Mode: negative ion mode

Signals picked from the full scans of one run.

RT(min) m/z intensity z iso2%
13.83 158.937 6.1e0 - -
13.83 126.883 5.9e0 - -
13.84 118.927 8.1e0 - -
13.84 349.230 8.1e0 - -
13.86 486.283 1.7e1 - -
13.86 214.817 7.1e0 - -
13.87 180.866 2.9e1 - -
13.87 178.868 2.0e1 - -
13.87 208.824 1.4e1 - -
13.87 681.519 8.1e0 - -
13.88 134.880 5.7e1 - -
13.88 199.806 1.4e1 - -
13.88 572.425 1.6e1 - -
13.88 619.057 6.1e0 - -
13.89 159.875 1.3e1 - -
13.90 162.843 2.6e1 - -
13.90 120.900 1.0e1 - -
13.90 669.521 9.4e0 - -
13.91 485.287 5.1e1 - -
13.91 263.167 3.6e1 - -
13.91 697.493 1.3e1 - -
13.91 926.256 8.1e0 - -
13.92 406.276 3.8e1 - -
13.92 102.948 1.5e1 - -
13.92 142.868 6.1e0 - -
13.93 174.829 6.1e1 - -
13.93 314.723 1.3e1 - -
13.93 888.659 1.2e1 - -
13.93 163.868 8.1e0 - -
13.93 917.672 6.1e0 - -
13.94 118.897 1.3e1 - -
13.94 670.512 1.1e1 - -
13.94 101.933 1.1e1 - -
13.94 325.186 4.6e1 - -
13.94 171.830 9.1e0 - -
13.95 137.007 1.8e1 - -
13.95 161.866 1.6e1 - -
13.95 182.861 1.4e1 - -
13.95 184.860 1.1e1 - -
13.95 713.162 9.1e0 - -
13.96 318.731 1.5e1 - -
13.97 606.241 8.1e0 - -
13.98 885.660 2.3e1 - -
13.98 486.286 1.7e1 - -
13.98 126.886 6.1e0 - -
13.99 406.269 3.8e1 - -
13.99 886.669 2.3e1 - -
13.99 140.864 1.9e1 - -
13.99 481.324 1.6e1 - -
13.99 102.908 1.1e1 - -
14.01 138.869 4.0e1 - -
14.02 112.984 1.4e1 - -
14.02 249.146 7.5e0 - -
14.04 197.807 2.8e1 - -
14.04 311.176 1.0e1 - -
14.04 330.755 1.0e1 - -
14.04 199.801 1.0e1 - -
14.04 824.471 6.1e0 - -
14.05 485.281 4.5e1 - -
14.05 199.851 1.5e1 - -
14.05 485.283 5.3e1 - -
14.05 138.872 4.6e1 - -
14.05 171.834 1.2e1 - -
14.05 114.932 1.0e1 - -
14.06 101.928 6.1e0 - -
14.07 112.988 1.1e1 - -
14.07 113.930 1.0e1 - -
14.07 125.867 8.5e0 - -
14.07 110.942 6.1e0 - -
14.08 160.843 2.3e1 - -
14.08 885.676 2.3e1 - -
14.08 451.336 1.7e1 - -
14.08 208.820 1.5e1 - -
14.08 210.820 9.1e0 - -
14.10 180.861 2.3e1 - -
14.10 159.875 1.4e1 - -
14.10 318.766 1.0e1 - -
14.10 465.332 2.5e1 - -
14.10 118.902 9.1e0 - -
14.10 216.849 8.9e0 - -
14.10 492.115 8.1e0 - -
14.10 128.876 6.1e0 - -
14.11 293.183 2.5e1 - -
14.11 486.291 2.2e1 - -
14.12 325.182 3.8e1 - -
14.12 314.735 2.2e1 - -
14.13 263.163 3.3e1 - -
14.14 163.866 1.5e1 - -
14.14 466.320 9.1e0 - -
14.14 200.862 6.1e0 - -
14.16 178.866 2.4e1 - -
14.16 324.755 1.3e1 - -
14.16 102.944 2.3e1 - -
14.16 176.830 1.9e1 - -
14.17 138.872 3.8e1 - -
14.17 161.869 2.3e1 - -
14.17 162.838 1.8e1 - -
14.17 125.923 1.3e1 - -
14.17 845.652 1.0e1 - -
14.18 406.275 3.8e1 - -
14.18 114.937 1.6e1 - -
14.18 917.654 1.3e1 - -
14.18 159.864 1.3e1 - -
14.18 173.834 8.1e0 - -
14.18 773.530 6.1e0 - -
14.19 607.252 1.6e1 - -
14.20 182.858 2.0e1 - -
14.21 886.681 2.1e1 - -
14.21 197.815 2.3e1 - -
14.21 318.730 1.3e1 - -
14.21 322.757 1.1e1 - -
14.21 157.930 6.1e0 - -
14.22 326.753 1.7e1 - -
14.22 716.173 5.1e0 - -
14.24 293.177 2.5e1 - -
14.24 197.809 2.5e1 - -
14.24 146.935 1.1e1 - -
14.24 102.911 8.5e0 - -
14.24 113.925 8.1e0 - -
14.25 263.169 3.4e1 - -
14.25 180.860 2.8e1 - -
14.25 572.426 2.1e1 - -
14.25 421.239 1.8e1 - -
14.25 637.126 7.1e0 - -
14.26 887.672 2.0e1 - -
14.26 409.231 1.0e1 - -
14.27 325.178 5.5e1 - -
14.27 349.241 1.4e1 - -
14.27 162.847 1.7e1 - -
14.28 739.479 8.1e0 - -
14.28 208.853 5.1e0 - -
14.29 607.258 1.6e1 - -
14.29 684.519 1.6e1 - -
14.29 208.823 1.1e1 - -
14.29 409.279 5.1e0 - -
14.30 885.675 4.0e1 - -
14.30 117.926 3.0e1 - -
14.30 200.852 8.8e0 - -
14.30 511.376 7.2e0 - -
14.30 311.170 6.4e0 - -
14.31 138.871 4.3e1 - -
14.31 623.050 1.1e1 - -
14.31 206.825 9.8e0 - -
14.31 698.520 6.1e0 - -
14.32 411.262 2.2e1 - -
14.32 101.931 1.3e1 - -
14.32 173.833 1.1e1 - -
14.33 161.869 2.5e1 - -
14.33 318.735 1.6e1 - -
14.33 755.416 1.0e1 - -
14.33 125.932 9.1e0 - -
14.34 903.676 2.5e1 - -
14.34 178.863 2.3e1 - -
14.35 321.216 1.0e1 - -
14.35 733.534 5.1e0 - -
14.36 118.902 8.1e0 - -
14.37 886.692 2.5e1 - -
14.37 140.869 2.3e1 - -
14.37 163.867 1.7e1 - -
14.37 199.802 1.0e1 - -
14.38 100.931 5.8e1 - -
14.38 606.266 2.8e1 - -
14.38 669.507 2.5e1 - -
14.38 917.655 1.1e1 - -
14.38 887.666 2.1e1 - -
14.38 162.841 1.9e1 - -
14.38 102.913 1.6e1 - -
14.38 118.926 1.0e1 - -
14.38 128.923 7.1e0 - -
14.39 180.862 2.8e1 - -
14.39 324.764 1.7e1 - -
14.40 263.164 3.5e1 - -
14.40 199.854 1.6e1 - -
14.40 846.630 1.0e1 - -
14.41 326.194 1.4e1 - -
14.41 195.809 1.3e1 - -
14.42 214.826 8.1e0 - -
14.43 316.734 1.9e1 - -
14.43 127.871 1.0e1 - -
14.43 113.930 8.5e0 - -
14.43 197.807 2.1e1 - -
14.44 485.287 5.2e1 - -
14.44 573.438 1.6e1 - -
14.44 487.300 8.9e0 - -
14.45 904.699 1.8e1 - -
14.45 915.669 1.8e1 - -
14.46 917.655 1.4e1 - -
14.46 125.873 1.1e1 - -
14.46 510.966 8.1e0 - -
14.47 325.182 4.8e1 - -
14.47 117.923 2.3e1 - -
14.47 831.626 1.6e1 - -
14.47 120.903 8.1e0 - -
14.48 885.675 4.3e1 - -
14.48 160.843 2.6e1 - -
14.48 127.876 8.1e0 - -
14.48 164.841 7.1e0 - -
14.48 192.829 6.1e0 - -
14.49 162.839 2.0e1 - -
14.49 102.943 1.4e1 - -
14.49 711.518 2.5e1 - -
14.49 326.189 1.4e1 - -
14.50 136.872 6.3e1 - -
14.50 117.928 3.1e1 - -
14.50 199.851 1.0e1 - -
14.50 606.246 1.0e1 - -
14.50 721.565 5.1e0 - -
14.51 326.756 1.7e1 - -
14.51 421.222 1.4e1 - -
14.53 886.674 2.6e1 - -
14.54 903.676 3.8e1 - -
14.54 101.935 1.1e1 - -
14.54 695.544 8.1e0 - -
14.54 698.505 2.1e1 - -
14.54 778.435 1.2e1 - -
14.54 208.825 1.0e1 - -
14.55 138.872 3.7e1 - -
14.55 465.337 3.1e1 - -
14.55 653.402 2.6e1 - -
14.55 161.864 1.9e1 - -
14.56 669.499 3.2e1 - -
14.57 100.930 5.7e1 - -
14.57 325.181 5.0e1 - -
14.57 159.871 1.6e1 - -
14.57 137.008 1.4e1 - -
14.58 572.428 3.6e1 - -
14.58 227.202 1.5e1 - -
14.58 506.958 1.0e1 - -
14.59 199.798 1.2e1 - -
14.59 184.860 1.1e1 - -
14.59 125.873 1.0e1 - -
14.59 206.833 9.1e0 - -
14.59 108.901 7.1e0 - -
14.60 318.738 2.0e1 - -
14.60 888.664 1.6e1 - -
14.60 113.926 1.2e1 - -
14.60 904.692 2.6e1 - -
14.61 178.865 2.9e1 - -
14.61 711.505 2.7e1 - -
14.61 101.930 1.2e1 - -
14.61 320.727 1.0e1 - -
14.62 180.863 3.5e1 - -
14.62 575.528 7.1e0 - -
14.63 314.731 1.9e1 - -
14.63 163.863 1.9e1 - -
14.64 263.162 3.3e1 - -
14.64 832.616 9.1e0 - -
14.65 693.386 1.2e1 - -
14.66 572.426 3.0e1 - -
14.66 831.627 2.4e1 - -
14.66 860.632 1.0e1 - -
14.66 547.384 9.3e0 - -
14.66 623.054 8.1e0 - -
14.67 886.688 4.2e1 - -
14.68 485.281 5.3e1 - -
14.68 176.829 1.9e1 - -
14.68 126.883 7.9e0 - -
14.69 100.933 6.3e1 - -
14.70 128.931 9.1e0 - -
14.70 325.184 4.6e1 1 -
14.70 669.499 3.6e1 - -
14.70 138.871 3.4e1 - -
14.70 197.808 2.0e1 - -
14.70 125.927 1.6e1 - -
14.70 457.304 6.1e0 - -
14.71 492.110 1.3e1 - -
14.71 199.801 1.3e1 - -
14.73 180.863 3.1e1 - -
14.73 573.424 1.4e1 - -
14.73 324.754 1.3e1 - -
14.74 159.873 1.5e1 - -
14.74 713.571 1.1e1 - -
14.75 712.501 1.7e1 - -
14.76 140.868 1.5e1 - -
14.76 174.829 5.5e1 - -
14.76 102.911 1.3e1 - -
14.76 164.840 9.1e0 - -
14.77 174.834 5.2e1 - -
14.77 136.871 4.9e1 - -
14.77 697.509 2.9e1 - -
14.77 467.313 2.7e1 - -
14.77 117.930 2.0e1 - -
14.77 916.684 1.1e1 - -
14.78 112.987 2.3e1 - -
14.78 158.938 5.2e0 - -
14.79 138.868 2.8e1 - -
14.80 886.675 3.0e1 - -
14.80 407.263 2.8e1 - -
14.80 200.856 1.6e1 - -
14.81 669.502 3.5e1 - -
14.81 208.828 1.5e1 - -
14.81 264.173 7.1e0 - -
14.81 293.182 4.1e1 - -
14.81 904.696 3.1e1 - -
14.82 697.489 3.0e1 - -
14.83 831.604 2.7e1 - -
14.83 102.946 1.5e1 - -
14.83 127.874 1.0e1 - -
14.84 670.505 1.9e1 - -
14.84 905.690 1.4e1 - -
14.84 701.503 1.4e1 - -
14.85 263.166 5.3e1 - -
14.85 136.876 4.5e1 - -
14.86 699.498 2.7e1 - -
14.86 195.813 2.6e1 - -
14.86 492.112 1.7e1 - -
14.86 113.929 1.3e1 - -
14.87 572.425 3.9e1 - -
14.87 197.808 2.5e1 - -
14.87 102.941 2.5e1 - -
14.88 180.860 1.7e1 - -
14.88 199.800 1.5e1 - -
14.88 482.326 1.3e1 - -
14.88 101.940 1.1e1 - -
14.89 199.857 1.7e1 - -
14.90 465.330 4.3e1 1 -
14.90 117.928 3.6e1 - -
14.90 825.424 8.0e0 - -
14.91 669.517 4.2e1 - -
14.91 127.878 1.1e1 - -
14.92 683.513 4.4e1 - -
14.92 486.283 1.8e1 - -
14.92 339.196 1.3e1 - -
14.92 406.271 5.7e1 - -
14.92 293.178 4.6e1 - -
14.92 904.678 3.7e1 - -
14.92 195.809 2.8e1 - -
14.92 719.526 1.1e1 - -
14.93 199.804 1.5e1 - -
14.94 407.274 3.1e1 - -
14.94 627.437 1.2e1 - -
14.95 915.649 2.4e1 - -
14.96 117.924 3.2e1 - -
14.96 659.535 8.5e0 - -
14.96 847.629 8.1e0 - -
14.97 711.514 2.6e1 - -
14.97 299.254 9.9e0 - -
14.98 482.330 1.8e1 - -
14.98 173.831 1.0e1 - -
14.98 325.180 4.1e1 - -
14.98 160.842 3.2e1 - -
14.98 685.517 2.4e1 - -
14.98 712.480 1.2e1 - -
14.99 494.106 2.0e1 - -
14.99 101.933 1.5e1 - -
15.00 134.892 5.8e1 - -
15.00 684.528 2.6e1 - -
15.00 161.867 1.9e1 - -
15.00 176.830 1.8e1 - -
15.00 208.820 1.4e1 - -
15.00 743.513 9.1e0 - -
15.01 114.940 3.2e1 - -
15.01 162.841 3.2e1 - -
15.01 888.653 3.0e1 - -
15.01 118.905 1.9e1 - -
15.02 178.862 1.7e1 - -
15.02 925.231 1.6e1 - -
15.03 479.356 2.7e1 - -
15.03 308.750 1.2e1 - -
15.04 496.108 1.2e1 - -
15.05 125.927 2.9e1 - -
15.06 669.506 5.5e1 - -
15.06 136.872 4.7e1 - -
15.06 160.846 2.9e1 - -
15.06 200.857 2.3e1 - -
15.06 101.931 1.7e1 - -
15.07 904.680 5.3e1 - -
15.07 117.924 4.8e1 - -
15.07 997.598 8.1e0 - -
15.08 485.291 5.1e1 - -
15.08 112.983 2.1e1 - -
15.09 208.825 2.2e1 - -
15.09 135.897 1.0e1 - -
15.09 886.672 6.0e1 - -
15.09 572.439 5.3e1 - -
15.09 176.826 2.3e1 - -
15.09 199.804 2.0e1 - -
15.10 667.506 2.8e1 - -
15.10 112.987 2.1e1 - -
15.10 917.643 2.1e1 - -
15.10 264.168 1.9e1 - -
15.11 481.329 4.1e1 - -
15.11 684.518 3.4e1 - -
15.11 603.545 1.1e1 - -
15.12 174.829 6.3e1 - -
15.12 162.841 3.2e1 - -
15.12 905.710 2.3e1 - -
15.12 176.834 2.0e1 - -
15.14 698.490 2.3e1 - -
15.14 208.829 2.3e1 - -
15.14 465.332 5.0e1 - -
15.14 451.333 4.9e1 - -
15.14 845.626 4.6e1 1 -
15.14 134.875 3.0e1 - -
15.14 833.622 1.7e1 - -
15.15 573.442 3.7e1 - -
15.15 492.101 3.5e1 - -
15.15 160.841 2.6e1 - -
15.15 708.542 1.5e1 - -
15.16 197.811 3.9e1 - -
